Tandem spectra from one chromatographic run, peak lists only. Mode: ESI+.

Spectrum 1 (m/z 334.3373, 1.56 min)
- Large (>15%): 334.338
- Small (<15%): 58.070, 91.057, 92.059, 140.070, 146.876, 148.888, 149.133, 151.097, 232.981, 240.270, 241.274, 242.277, 250.997, 289.278, 293.005, 299.233, 317.280

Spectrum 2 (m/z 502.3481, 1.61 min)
- Large (>15%): 184.073, 443.271, 502.350
- Small (<15%): 89.059, 104.107, 121.065, 124.999, 131.007, 161.019, 166.063, 313.274, 335.259, 359.209, 361.271, 399.250, 441.188, 461.153, 485.344

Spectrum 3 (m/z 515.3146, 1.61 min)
- Large (>15%): 515.313
- Small (<15%): 86.098, 104.108, 136.935, 162.946, 240.098, 313.270, 313.285, 316.948, 419.182, 419.253, 431.185, 449.202, 476.764, 478.260, 478.284, 478.330, 485.782

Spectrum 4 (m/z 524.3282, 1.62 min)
- Large (>15%): 184.073, 185.076, 186.079, 339.284
- Small (<15%): 86.099, 124.998, 313.275, 459.241

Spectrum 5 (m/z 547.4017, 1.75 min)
- Large (>15%): 232.982, 293.178, 427.012, 487.207, 547.399
- Small (<15%): 184.073, 195.034, 293.004, 367.095, 450.381, 467.412, 487.279, 488.276, 489.268, 529.347

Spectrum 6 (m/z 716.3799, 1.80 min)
- Large (>15%): 522.355, 716.386
- Small (<15%): 184.072, 504.342

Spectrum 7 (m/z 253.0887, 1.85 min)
- Large (>15%): 59.064, 116.968, 195.036
- Small (<15%): 88.938, 114.953, 134.978, 152.989, 253.089

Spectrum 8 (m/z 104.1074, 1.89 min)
- Large (>15%): 58.069, 60.084, 104.108
- Small (<15%): 58.079, 59.075, 59.080, 59.909

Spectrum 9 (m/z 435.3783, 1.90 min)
- Large (>15%): 59.065, 117.009, 147.019, 183.042, 229.002, 334.167, 379.106, 417.163
- Small (<15%): 57.074, 59.077, 83.049, 165.030, 195.032, 195.056, 198.999, 229.025, 319.194, 394.238

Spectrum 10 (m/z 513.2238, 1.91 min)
- Large (>15%): 232.982, 319.195, 513.222
- Small (<15%): 146.873, 148.889, 250.993, 337.206, 457.147, 511.583

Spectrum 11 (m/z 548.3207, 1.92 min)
- Large (>15%): 548.316
- Small (<15%): 86.099, 104.108, 184.073, 195.035, 403.287, 447.279, 465.294, 485.263, 488.176, 489.238, 496.753, 504.295, 530.365, 546.603

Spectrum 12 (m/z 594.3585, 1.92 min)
- Large (>15%): 184.073, 535.280, 594.359
- Small (<15%): 104.106, 403.285, 453.319, 453.345, 533.766, 534.274, 534.333, 548.334, 592.449

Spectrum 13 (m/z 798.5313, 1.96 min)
- Large (>15%): 518.255, 798.528
- Small (<15%): 104.107, 104.124, 184.071, 457.204, 459.228, 473.280, 510.352, 518.286, 532.330, 606.829, 737.457, 738.396, 768.472, 780.480

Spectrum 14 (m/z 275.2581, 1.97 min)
- Large (>15%): 57.079, 71.088, 85.105, 89.061, 107.074, 121.024, 256.969, 275.259
- Small (<15%): 89.072, 133.119, 135.116, 256.957

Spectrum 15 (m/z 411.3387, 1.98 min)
- Large (>15%): 217.018
- Small (<15%): 411.334

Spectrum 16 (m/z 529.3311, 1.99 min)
- Large (>15%): 529.331
- Small (<15%): 71.089, 104.108, 138.973, 162.948, 184.078, 316.951, 327.283, 433.206, 433.269, 445.198, 445.219, 470.272, 485.016, 489.234, 492.276, 492.343, 499.801

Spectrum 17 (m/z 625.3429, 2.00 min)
- Large (>15%): 217.018, 431.312, 625.344
- Small (<15%): 440.346

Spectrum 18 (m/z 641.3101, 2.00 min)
- Large (>15%): 232.985, 641.306
- Small (<15%): 233.002, 447.287, 597.324, 623.295

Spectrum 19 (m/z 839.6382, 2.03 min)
- Large (>15%): 431.312, 839.636

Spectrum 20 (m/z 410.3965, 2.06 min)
- Large (>15%): 59.063, 149.023, 165.091, 369.210
- Small (<15%): 57.074, 71.087, 151.076, 152.077, 166.095, 177.091, 178.095, 266.183, 280.200, 294.216, 308.230, 374.315, 392.323, 393.228

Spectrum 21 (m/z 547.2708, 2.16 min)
- Large (>15%): 59.064, 547.268
- Small (<15%): 146.982, 195.035, 341.303, 342.307, 427.014, 487.030, 487.227, 487.287, 488.281, 545.545

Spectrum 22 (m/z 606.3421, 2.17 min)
- Large (>15%): 184.075, 412.045, 606.344
- Small (<15%): 104.110, 195.033, 217.019, 218.016, 265.256, 339.297, 411.043, 443.228, 486.299, 487.251, 487.269, 503.167, 546.358, 588.052, 588.369

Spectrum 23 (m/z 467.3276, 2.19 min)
- Large (>15%): 341.303, 467.325
- Small (<15%): 155.012, 183.042, 201.050, 279.158, 293.292, 293.314, 295.312, 311.302, 345.217, 411.100, 424.322, 426.138, 449.300, 449.321, 449.366, 465.825

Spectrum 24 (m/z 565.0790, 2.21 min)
- Large (>15%): 195.036, 329.013, 371.054, 502.255
- Small (<15%): 116.969, 268.951, 371.083, 441.215, 444.217, 459.207, 486.969, 507.370, 524.185, 533.296, 546.829, 565.074

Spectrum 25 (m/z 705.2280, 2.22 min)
- Large (>15%): 217.019, 448.995, 511.198, 664.376, 705.230
- Small (<15%): 104.121, 272.972, 455.138, 467.008, 521.231, 687.423

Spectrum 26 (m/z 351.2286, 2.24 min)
- Large (>15%): 310.168, 351.227
- Small (<15%): 95.060, 112.088, 146.875, 149.021, 210.116, 221.080, 232.982, 239.109, 268.961, 293.007, 306.148, 308.151, 328.179, 334.310

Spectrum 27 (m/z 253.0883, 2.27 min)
- Large (>15%): 59.064, 116.968, 195.036
- Small (<15%): 114.953, 134.978, 152.989, 253.089

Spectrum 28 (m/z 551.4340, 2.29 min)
- Large (>15%): 295.195, 313.207, 551.431
- Small (<15%): 184.069, 232.984, 233.987, 341.307, 430.207, 431.169, 491.216, 491.232, 491.264

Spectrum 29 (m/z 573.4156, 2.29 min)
- Large (>15%): 573.418
- Small (<15%): 116.966, 195.036, 195.055, 217.015, 232.984, 295.197, 368.321, 453.186, 453.207, 471.196, 513.201, 513.211, 513.223, 513.252, 514.314, 571.617

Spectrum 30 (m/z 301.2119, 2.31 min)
- Large (>15%): 301.210
- Small (<15%): 62.063, 113.114, 188.995, 199.067, 238.999, 283.279, 284.262, 284.278

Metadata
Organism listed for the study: Homo sapiens/Rattus norvegicus
Sample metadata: method: QTOF positive mode
Project: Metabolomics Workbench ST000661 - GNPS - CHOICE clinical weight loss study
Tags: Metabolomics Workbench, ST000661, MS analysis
